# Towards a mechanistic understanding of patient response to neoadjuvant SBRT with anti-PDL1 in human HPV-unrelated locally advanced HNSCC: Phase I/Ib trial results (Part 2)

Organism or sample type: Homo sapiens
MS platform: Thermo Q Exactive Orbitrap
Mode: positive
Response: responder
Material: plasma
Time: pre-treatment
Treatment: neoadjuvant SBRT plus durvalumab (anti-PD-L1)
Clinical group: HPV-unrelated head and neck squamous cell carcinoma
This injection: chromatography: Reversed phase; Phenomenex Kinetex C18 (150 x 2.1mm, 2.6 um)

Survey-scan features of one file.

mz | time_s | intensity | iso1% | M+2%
244.946 | 36 | 1.3e5 | - | -
80.016 | 36 | 1.1e5 | - | -
120.057 | 36 | 1.1e5 | - | -
274.914 | 36 | 3.2e5 | - | -
346.908 | 36 | 3.1e5 | - | -
410.950 | 36 | 2.6e5 | - | -
299.970 | 36 | 2.5e5 | - | -
375.873 | 36 | 2.4e5 | - | -
101.053 | 36 | 2.3e5 | - | -
243.959 | 36 | 2.2e5 | - | -
247.912 | 36 | 2.2e5 | - | -
91.528 | 36 | 2.0e5 | - | -
158.981 | 36 | 2.0e5 | - | -
86.993 | 36 | 1.9e5 | - | -
197.041 | 36 | 1.8e5 | - | -
68.982 | 36 | 1.7e5 | - | -
115.028 | 36 | 1.7e5 | - | -
284.985 | 36 | 1.6e5 | - | -
142.071 | 36 | 1.5e5 | - | -
144.992 | 36 | 1.5e5 | - | -
211.039 | 36 | 1.4e5 | - | -
71.530 | 36 | 1.3e5 | - | -
119.036 | 36 | 1.2e5 | - | -
170.009 | 36 | 1.2e5 | - | -
389.894 | 36 | 1.2e5 | - | -
588.813 | 36 | 1.2e5 | - | -
572.835 | 36 | 1.0e5 | - | -
377.870 | 36 | 1.0e5 | - | -
515.859 | 36 | 3.3e5 | - | -
91.527 | 36 | 3.2e5 | - | -
155.505 | 36 | 3.1e5 | - | -
93.015 | 36 | 3.0e5 | - | -
186.019 | 36 | 2.8e5 | - | -
134.991 | 36 | 2.6e5 | - | -
126.983 | 36 | 2.6e5 | - | -
146.499 | 36 | 2.4e5 | - | -
85.515 | 36 | 2.4e5 | - | -
158.049 | 36 | 2.0e5 | - | -
92.024 | 36 | 2.0e5 | - | -
117.022 | 36 | 1.9e5 | - | -
236.921 | 36 | 1.9e5 | - | -
103.532 | 36 | 1.8e5 | - | -
71.011 | 36 | 1.8e5 | - | -
111.537 | 36 | 1.7e5 | - | -
175.003 | 36 | 1.6e5 | - | -
133.976 | 36 | 1.6e5 | - | -
158.012 | 36 | 1.5e5 | - | -
88.525 | 36 | 1.4e5 | - | -
145.017 | 36 | 1.3e5 | - | -
106.023 | 36 | 1.3e5 | - | -
104.532 | 37 | 2.6e5 | - | -
80.988 | 37 | 2.5e5 | - | -
173.078 | 37 | 1.7e5 | - | -
70.511 | 37 | 1.4e5 | - | -
106.539 | 37 | 1.2e5 | - | -
101.528 | 37 | 3.2e5 | - | -
606.863 | 37 | 3.2e5 | - | -
366.866 | 37 | 3.1e5 | - | -
157.028 | 37 | 2.6e5 | - | -
284.938 | 37 | 2.5e5 | - | -
570.828 | 37 | 2.3e5 | - | -
253.047 | 37 | 2.3e5 | - | -
742.839 | 37 | 1.9e5 | - | -
177.996 | 37 | 1.9e5 | - | -
307.018 | 37 | 1.9e5 | - | -
93.024 | 37 | 1.6e5 | - | -
239.031 | 37 | 1.5e5 | - | -
206.955 | 37 | 1.4e5 | - | -
118.047 | 37 | 1.3e5 | - | -
320.870 | 37 | 2.5e5 | - | -
113.035 | 37 | 2.3e5 | - | -
321.034 | 37 | 2.1e5 | - | -
306.894 | 37 | 2.0e5 | - | -
292.914 | 37 | 1.8e5 | - | -
544.893 | 38 | 3.1e5 | - | -
848.795 | 38 | 2.7e5 | - | -
916.783 | 38 | 2.1e5 | - | -
245.048 | 38 | 2.1e5 | - | -
612.881 | 38 | 2.1e5 | - | -
381.023 | 38 | 1.9e5 | - | -
680.869 | 38 | 1.8e5 | - | -
968.795 | 38 | 1.5e5 | - | -
639.854 | 38 | 1.4e5 | - | -
317.115 | 38 | 1.2e5 | - | -
286.951 | 38 | 1.2e5 | - | -
395.039 | 38 | 3.1e5 | - | -
463.026 | 38 | 2.9e5 | - | -
531.014 | 38 | 2.5e5 | - | -
343.025 | 38 | 2.4e5 | - | -
175.144 | 38 | 2.0e5 | - | -
449.010 | 38 | 1.9e5 | - | -
201.089 | 38 | 1.8e5 | - | -
329.010 | 38 | 1.5e5 | - | -
129.052 | 38 | 9.1e4 | - | -
132.987 | 38 | 8.8e4 | - | -
478.835 | 38 | 3.3e5 | - | -
263.013 | 38 | 3.0e5 | - | -
464.859 | 38 | 2.8e5 | - | -
183.110 | 38 | 2.7e5 | - | -
396.871 | 38 | 2.6e5 | - | -
205.092 | 38 | 2.4e5 | - | -
336.015 | 38 | 2.3e5 | - | -
608.868 | 38 | 2.2e5 | - | -
306.977 | 38 | 2.1e5 | - | -
193.035 | 38 | 1.9e5 | - | -
328.884 | 38 | 1.8e5 | - | -
216.014 | 38 | 1.5e5 | - | -
818.775 | 39 | 3.1e5 | - | -
750.788 | 39 | 2.9e5 | - | -
105.042 | 39 | 2.8e5 | - | -
896.794 | 39 | 2.7e5 | - | -
192.910 | 39 | 1.9e5 | - | -
84.911 | 39 | 1.4e5 | - | -
186.912 | 39 | 1.0e5 | - | -
320.034 | 39 | 6.9e4 | - | -
155.043 | 39 | 3.1e5 | - | -
165.988 | 39 | 2.7e5 | - | -
250.996 | 39 | 2.7e5 | - | -
298.052 | 39 | 2.7e5 | - | -
100.917 | 39 | 2.0e5 | - | -
189.134 | 39 | 1.2e5 | - | -
121.974 | 39 | 1.0e5 | - | -
222.888 | 40 | 2.9e5 | - | -
118.061 | 40 | 2.7e5 | - | -
185.960 | 40 | 2.3e5 | - | -
158.922 | 40 | 2.2e5 | - | -
207.998 | 40 | 2.0e5 | - | -
229.980 | 40 | 1.9e5 | - | -
170.043 | 40 | 1.6e5 | - | -
88.038 | 40 | 1.6e5 | - | -
452.856 | 40 | 1.1e5 | - | -
170.032 | 40 | 2.5e5 | - | -
127.039 | 40 | 1.3e5 | - | -
381.025 | 41 | 3.1e5 | - | -
138.055 | 41 | 2.2e5 | - | -
483.131 | 41 | 1.8e5 | - | -
396.999 | 41 | 1.8e5 | - | -
279.055 | 41 | 1.8e5 | - | -
479.002 | 41 | 1.8e5 | - | -
555.081 | 41 | 1.5e5 | - | -
771.092 | 41 | 1.1e5 | - | -
179.048 | 41 | 3.1e5 | - | -
271.089 | 41 | 2.9e5 | - | -
390.991 | 41 | 2.9e5 | - | -
959.197 | 41 | 2.0e5 | - | -
171.076 | 41 | 1.3e5 | - | -
226.045 | 41 | 3.3e5 | - | -
219.098 | 41 | 3.2e5 | - | -
183.154 | 41 | 3.2e5 | - | -
134.027 | 41 | 3.1e5 | - | -
191.017 | 41 | 3.1e5 | - | -
208.154 | 41 | 2.8e5 | - | -
178.086 | 41 | 2.7e5 | - | -
270.958 | 41 | 2.7e5 | - | -
103.054 | 41 | 2.7e5 | - | -
348.071 | 41 | 2.7e5 | - | -
157.097 | 41 | 2.7e5 | - | -
189.123 | 41 | 2.7e5 | - | -
262.128 | 41 | 2.4e5 | - | -
302.160 | 41 | 2.2e5 | - | -
282.119 | 41 | 2.1e5 | - | -
899.260 | 41 | 2.1e5 | - | -
173.092 | 41 | 2.0e5 | - | -
267.058 | 41 | 2.0e5 | - | -
143.118 | 41 | 2.0e5 | - | -
224.128 | 41 | 1.9e5 | - | -
329.095 | 41 | 1.9e5 | - | -
178.053 | 41 | 1.8e5 | - | -
175.031 | 41 | 1.7e5 | - | -
152.071 | 41 | 1.5e5 | - | -
214.051 | 41 | 1.5e5 | - | -
180.087 | 41 | 1.4e5 | - | -
69.070 | 41 | 1.4e5 | - | -
877.278 | 41 | 1.4e5 | - | -
131.049 | 41 | 1.3e5 | - | -
187.097 | 41 | 1.3e5 | - | -
84.057 | 41 | 1.0e5 | - | -
186.539 | 42 | 2.5e5 | - | -
173.078 | 42 | 2.5e5 | - | -
376.021 | 42 | 2.1e5 | - | -
354.011 | 42 | 2.0e5 | - | -
149.060 | 42 | 1.9e5 | - | -
159.092 | 42 | 1.8e5 | - | -
210.050 | 42 | 1.6e5 | - | -
202.118 | 42 | 1.6e5 | - | -
121.065 | 42 | 1.6e5 | - | -
128.071 | 42 | 1.4e5 | - | -
176.066 | 42 | 1.3e5 | - | -
203.103 | 42 | 1.3e5 | - | -
175.511 | 42 | 1.2e5 | - | -
159.113 | 42 | 1.1e5 | - | -
158.037 | 42 | 1.0e5 | - | -
146.060 | 42 | 2.6e5 | - | -
135.003 | 42 | 2.3e5 | - | -
246.091 | 42 | 2.1e5 | - | -
184.986 | 42 | 2.0e5 | - | -
472.994 | 42 | 1.9e5 | - | -
101.060 | 42 | 7.2e4 | - | -
115.075 | 42 | 7.1e4 | - | -
371.997 | 42 | 3.0e5 | - | -
